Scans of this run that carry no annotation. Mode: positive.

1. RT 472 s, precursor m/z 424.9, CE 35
m/z,intensità
159.0,999
311.1,74
330.5,117
331.1,150
384.0,27
405.4,44
407.0,180
408.1,47

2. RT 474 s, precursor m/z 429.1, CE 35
m/z,intensità
319.0,57
335.1,40
341.1,999
358.4,108
410.9,38

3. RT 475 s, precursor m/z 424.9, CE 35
m/z,intensità
158.9,999
289.2,23
310.4,37
311.2,28
330.9,222
353.0,24
384.0,24
388.9,21
405.2,20
406.1,94
406.8,276
407.7,36
424.5,54

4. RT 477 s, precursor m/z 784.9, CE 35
m/z,intensità
292.0,73
366.1,82
381.3,191
403.9,166
472.6,94
484.1,138
531.0,84
534.9,253
580.3,284
604.0,134
640.5,154
645.5,104
647.9,436
648.9,58
670.4,678
671.3,401
689.0,230
690.7,999
733.5,283
740.6,89
741.3,229
743.2,283
744.3,825
749.1,111
766.1,494
775.8,73

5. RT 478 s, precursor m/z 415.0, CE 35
m/z,intensità
321.0,26
327.0,999
344.7,90
397.1,25
399.1,35

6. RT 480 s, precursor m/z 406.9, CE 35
m/z,intensità
153.0,37
182.9,98
201.3,88
202.9,34
218.1,59
219.0,39
246.0,39
271.2,58
292.0,145
293.1,369
295.0,35
310.3,42
311.1,181
312.0,598
313.0,516
323.6,48
329.4,56
347.3,75
360.0,35
365.4,37
366.0,78
370.9,58
383.9,50
387.3,202
388.2,785
389.0,999
390.0,314
406.6,471

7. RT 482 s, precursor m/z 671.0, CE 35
m/z,intensità
280.0,89
326.0,45
340.4,35
380.0,32
394.1,33
439.1,47
488.1,89
504.1,21
508.9,61
533.5,54
535.0,132
539.9,433
552.8,58
555.3,155
556.7,999
558.8,45
574.3,121
577.8,63
580.2,67
582.1,34
599.0,23
634.8,64
644.6,39
651.7,33
652.7,338
653.7,52

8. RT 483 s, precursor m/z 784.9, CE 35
m/z,intensità
455.1,105
513.3,42
553.8,37
562.1,53
580.3,226
581.1,215
611.2,68
612.0,81
621.0,53
622.0,37
641.1,167
648.8,272
655.9,113
670.4,433
671.2,999
688.8,329
690.9,237
697.3,186
741.0,85
744.0,430
766.6,209
767.9,61

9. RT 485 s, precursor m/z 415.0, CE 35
m/z,intensità
321.1,32
327.0,999
344.8,99
396.7,30
399.0,29

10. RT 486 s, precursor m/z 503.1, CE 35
m/z,intensità
221.1,97
265.0,49
281.1,999
298.3,56
299.1,22
341.1,73
389.0,36
409.2,31
415.1,250
485.1,59

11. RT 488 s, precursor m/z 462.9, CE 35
m/z,intensità
159.1,25
167.1,108
192.6,30
197.2,47
275.2,48
293.3,74
327.3,47
348.0,157
349.0,378
366.3,70
368.2,81
369.1,999
377.9,42
383.0,40
386.9,62
396.4,143
400.2,34
407.2,112
421.0,149
421.9,131
427.0,43
439.3,65
443.3,29
444.3,510
445.1,525
445.9,340
446.8,45
462.9,215

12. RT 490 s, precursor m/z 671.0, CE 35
m/z,intensità
291.0,75
389.2,47
431.3,74
449.0,175
490.7,60
496.0,66
499.7,63
509.5,60
513.2,63
525.3,76
526.4,120
535.0,85
538.9,115
539.9,773
541.0,99
556.4,624
557.0,740
558.0,50
567.1,97
574.8,177
575.9,84
577.4,73
606.3,249
652.2,456
653.1,999
654.0,622
655.2,112
661.4,99

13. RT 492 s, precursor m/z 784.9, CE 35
m/z,intensità
375.4,304
489.0,186
555.8,61
642.5,210
648.1,160
649.0,623
666.2,190
669.9,999
671.0,787
690.9,280
696.4,276
708.6,162
726.1,80
744.0,386
751.4,206
766.6,994

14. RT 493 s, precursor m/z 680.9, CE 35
m/z,intensità
337.0,39
493.0,50
544.9,43
547.6,20
564.5,23
566.1,51
567.0,152
572.6,25
584.6,64
586.8,999
587.5,24
604.7,22
635.8,21
662.4,94
663.0,62
663.7,47
680.7,22

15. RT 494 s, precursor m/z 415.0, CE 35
m/z,intensità
300.9,24
326.9,999
344.1,32
344.8,86
397.1,29
399.1,49

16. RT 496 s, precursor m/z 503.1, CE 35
m/z,intensità
221.0,74
265.1,34
281.1,999
298.6,75
341.0,112
389.0,29
408.9,51
415.1,260
484.9,62
486.0,33

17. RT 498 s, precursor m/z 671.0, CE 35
m/z,intensità
347.3,87
348.0,87
400.2,120
420.2,73
430.8,64
469.5,88
501.1,89
511.7,86
534.8,65
539.6,386
540.2,237
556.2,435
557.0,999
576.9,144
591.8,171
594.4,92
609.1,126
613.0,73
616.6,84
621.4,208
627.2,66
632.0,77
641.1,70
652.2,390
653.0,340
653.8,92
655.0,57
670.8,189

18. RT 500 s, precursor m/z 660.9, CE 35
m/z,intensità
394.0,70
404.2,73
432.5,48
439.1,41
470.9,66
473.0,51
486.7,37
489.1,47
525.0,347
528.7,141
545.3,164
546.1,268
547.0,561
548.2,40
550.2,47
564.1,63
564.8,70
565.6,81
567.0,290
584.0,65
597.3,79
616.5,52
617.2,155
618.4,52
624.1,38
625.0,81
642.5,999
643.4,365

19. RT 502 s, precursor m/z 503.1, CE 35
m/z,intensità
221.1,57
265.1,44
281.1,999
298.5,63
299.1,23
341.2,153
388.9,53
409.0,45
415.0,307
484.9,89

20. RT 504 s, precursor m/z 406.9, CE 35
m/z,intensità
141.1,135
201.0,80
210.8,42
219.2,51
219.9,85
230.1,74
240.9,50
248.0,36
289.1,35
291.9,129
293.0,432
311.0,117
311.9,710
313.0,396
316.8,87
347.4,70
348.2,37
362.1,41
363.1,43
365.9,124
370.9,46
375.0,80
378.3,49
387.0,112
388.1,818
388.9,999
390.0,312
406.9,542

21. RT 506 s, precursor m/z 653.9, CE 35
m/z,intensità
269.0,39
281.2,92
340.1,78
355.3,75
381.1,40
401.5,44
415.2,55
428.6,57
431.2,146
450.4,35
479.0,67
491.6,175
495.1,77
503.8,50
509.4,44
517.1,135
523.0,130
538.9,279
539.8,999
559.0,169
559.8,97
601.1,33
609.7,62
630.7,43
634.2,41
635.5,466
636.8,317
653.7,124

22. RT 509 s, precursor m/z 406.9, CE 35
m/z,intensità
189.4,38
201.1,34
210.9,39
219.1,41
223.0,37
271.0,115
281.3,39
283.3,55
292.1,115
293.0,297
311.1,130
312.0,372
313.1,475
318.3,39
335.3,41
341.5,42
344.1,59
351.6,42
361.2,127
363.4,45
364.7,40
371.1,37
385.6,37
387.4,378
388.3,701
389.1,999
390.0,85
407.2,58

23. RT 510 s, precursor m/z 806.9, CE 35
m/z,intensità
545.2,250
557.2,204
615.0,90
670.7,106
674.4,143
691.0,338
692.4,452
712.4,117
713.0,291
766.1,402
770.4,118
788.9,999
789.6,209

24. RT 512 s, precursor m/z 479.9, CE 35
m/z,intensità
365.1,41
366.0,21
385.9,999
461.2,68
462.0,58
462.9,62

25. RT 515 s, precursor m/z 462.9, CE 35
m/z,intensità
159.1,77
259.8,35
274.9,95
318.0,66
328.0,46
337.2,39
340.6,40
347.5,43
348.5,621
349.2,483
350.5,45
367.0,62
368.0,209
369.0,868
381.0,58
383.4,65
385.0,124
387.0,43
401.1,39
415.1,73
421.9,61
433.9,52
443.8,257
444.8,836
445.6,999
446.3,175
460.3,59
463.0,247

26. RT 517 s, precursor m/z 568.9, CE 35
m/z,intensità
220.8,25
289.1,23
299.5,24
301.0,38
360.6,47
416.9,30
426.3,22
432.4,46
433.2,94
437.0,66
437.9,22
454.2,267
454.9,999
461.1,26
465.1,22
470.3,68
471.7,35
472.8,144
474.2,151
475.2,114
490.3,36
495.6,25
533.1,31
534.3,29
550.0,155
551.0,442
551.9,38
568.6,35

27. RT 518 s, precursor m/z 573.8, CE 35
m/z,intensità
275.1,119
331.0,84
337.2,59
338.9,131
386.3,76
399.2,77
402.8,103
430.9,95
437.2,230
441.1,89
454.6,109
459.0,746
459.9,275
460.9,244
476.0,89
476.8,76
479.0,278
480.0,323
496.8,116
502.3,64
544.1,148
545.7,54
550.0,114
554.9,447
555.8,999
556.9,93
564.5,107
573.5,339

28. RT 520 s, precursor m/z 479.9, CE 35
m/z,intensità
365.1,51
385.3,336
386.1,999
402.8,26
436.1,25
461.0,130
462.2,88
463.0,73

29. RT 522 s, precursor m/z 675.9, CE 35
m/z,intensità
393.3,94
393.9,21
467.2,35
487.9,36
532.3,23
539.0,85
540.1,112
544.9,541
560.7,280
561.7,999
562.7,274
574.0,41
578.6,134
579.6,355
580.9,68
582.0,110
598.4,28
607.4,97
618.5,29
621.4,103
631.5,149
634.9,157
640.3,81
645.2,25
646.1,34
657.5,465
658.6,582
676.3,75

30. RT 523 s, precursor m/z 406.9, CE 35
m/z,intensità
141.0,32
152.3,60
186.1,62
200.7,77
226.2,35
241.1,57
286.3,33
292.3,119
293.0,265
293.8,57
311.2,46
311.9,318
312.9,543
326.5,57
330.5,55
334.3,37
347.1,37
349.2,70
350.2,32
363.2,36
364.8,41
379.4,42
385.8,35
386.9,86
387.9,696
388.9,999
390.0,112
406.8,127

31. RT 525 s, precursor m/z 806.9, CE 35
m/z,intensità
533.2,112
539.4,367
555.7,91
579.0,455
642.8,151
670.8,367
675.8,256
692.9,999
696.1,142
713.1,97
716.5,91
730.7,297
745.2,150
746.7,279
749.1,138
777.0,603
787.6,228
789.5,289
807.3,206

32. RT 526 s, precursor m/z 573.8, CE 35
m/z,intensità
291.3,129
301.1,339
308.1,47
333.3,55
343.2,67
390.3,41
404.2,116
437.5,54
443.1,75
452.0,72
459.2,819
460.2,166
465.2,44
475.9,121
479.0,401
479.9,497
514.1,100
515.2,53
531.9,51
533.0,277
537.7,56
539.1,42
550.4,88
555.3,999
556.3,417
557.1,127
559.3,59
573.9,182

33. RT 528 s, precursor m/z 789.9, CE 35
m/z,intensità
272.9,318
442.5,337
561.4,384
653.6,406
657.7,529
675.4,999
676.2,243
684.9,718
695.2,192
696.1,688
715.4,276
771.0,320
772.0,493
774.0,260

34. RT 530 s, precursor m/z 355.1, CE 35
m/z,intensità
267.0,999
284.9,144
339.2,42

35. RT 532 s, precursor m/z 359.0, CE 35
m/z,intensità
265.0,25
268.1,121
269.0,254
270.1,321
271.0,103
285.9,20
287.0,52
326.8,88
341.0,999
342.1,57
343.0,40
358.8,43

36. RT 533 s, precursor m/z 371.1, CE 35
m/z,intensità
352.7,35
355.0,999

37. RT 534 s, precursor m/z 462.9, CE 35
m/z,intensità
191.1,22
270.3,27
299.9,36
315.1,32
330.1,27
348.7,500
350.1,105
367.6,29
368.4,172
369.1,999
402.4,51
421.2,54
422.0,73
432.1,22
440.4,49
444.9,548
446.0,437
448.2,25
462.9,120

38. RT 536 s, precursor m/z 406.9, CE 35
m/z,intensità
200.9,114
219.1,47
226.1,36
238.9,28
276.2,28
292.0,93
293.0,162
294.8,43
311.4,82
312.1,241
313.1,373
322.0,31
326.9,31
330.9,29
334.1,27
338.4,22
346.1,20
363.0,34
366.0,30
378.5,33
385.6,73
387.7,363
388.8,999
389.9,206
406.5,57
407.3,42

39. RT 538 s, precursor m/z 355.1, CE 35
m/z,intensità
267.0,999
284.9,150
339.0,40

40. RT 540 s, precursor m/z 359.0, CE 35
m/z,intensità
268.1,136
269.0,206
270.0,306
271.1,147
287.0,47
287.9,39
327.1,120
341.0,999
342.3,30
343.1,40
358.7,22

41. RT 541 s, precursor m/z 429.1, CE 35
m/z,intensità
209.0,20
293.1,43
315.0,21
319.0,51
334.9,42
341.0,999
358.3,51
358.9,37
410.8,30

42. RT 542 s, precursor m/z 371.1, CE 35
m/z,intensità
129.0,21
259.0,25
277.0,25
283.1,21
352.9,41
355.0,999

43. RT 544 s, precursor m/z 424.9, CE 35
m/z,intensità
158.9,999
310.0,37
311.0,28
329.9,54
331.0,167
337.3,35
405.4,30
406.0,138
406.9,171
425.0,25

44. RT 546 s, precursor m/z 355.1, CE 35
m/z,intensità
267.0,999
284.9,141
339.1,37

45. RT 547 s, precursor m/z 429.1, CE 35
m/z,intensità
293.0,29
315.0,20
318.8,44
335.0,40
341.0,999
358.6,93
411.0,24

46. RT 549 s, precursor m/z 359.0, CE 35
m/z,intensità
264.8,33
268.0,87
269.2,180
270.1,240
271.0,123
289.0,22
326.8,127
341.1,999
342.1,50
343.0,56

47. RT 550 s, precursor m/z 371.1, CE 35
m/z,intensità
128.9,24
147.0,21
259.1,21
277.1,22
352.8,45
355.0,999

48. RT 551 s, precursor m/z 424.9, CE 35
m/z,intensità
159.0,999
295.2,27
311.2,78
330.8,238
348.8,29
364.3,31
389.1,45
393.6,28
406.1,72
406.9,144

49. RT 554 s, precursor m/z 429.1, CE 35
m/z,intensità
293.1,31
314.9,25
318.9,51
334.9,51
341.0,999
358.6,88

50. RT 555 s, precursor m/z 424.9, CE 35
m/z,intensità
158.9,999
310.9,27
330.2,71
331.1,122
348.6,39
365.1,29
382.9,27
395.3,20
406.0,105
406.9,173
408.0,57
424.9,27

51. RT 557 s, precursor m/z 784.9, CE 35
m/z,intensità
365.3,95
383.1,110
556.1,201
581.2,116
582.3,371
616.9,250
648.2,94
649.1,237
652.1,80
656.3,173
669.9,677
671.0,972
686.2,191
689.1,377
689.9,145
690.9,999
692.8,162
705.7,168
723.7,483
743.7,142
766.9,993
767.9,120
768.6,845
769.2,143

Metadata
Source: Homo sapiens
Instrument: Thermo LTQ XL
Treatment: exercise on treadmill
Material: sweat
Method: gel loaded with 2ug_Protein
Fraction: gel slice C
Sample: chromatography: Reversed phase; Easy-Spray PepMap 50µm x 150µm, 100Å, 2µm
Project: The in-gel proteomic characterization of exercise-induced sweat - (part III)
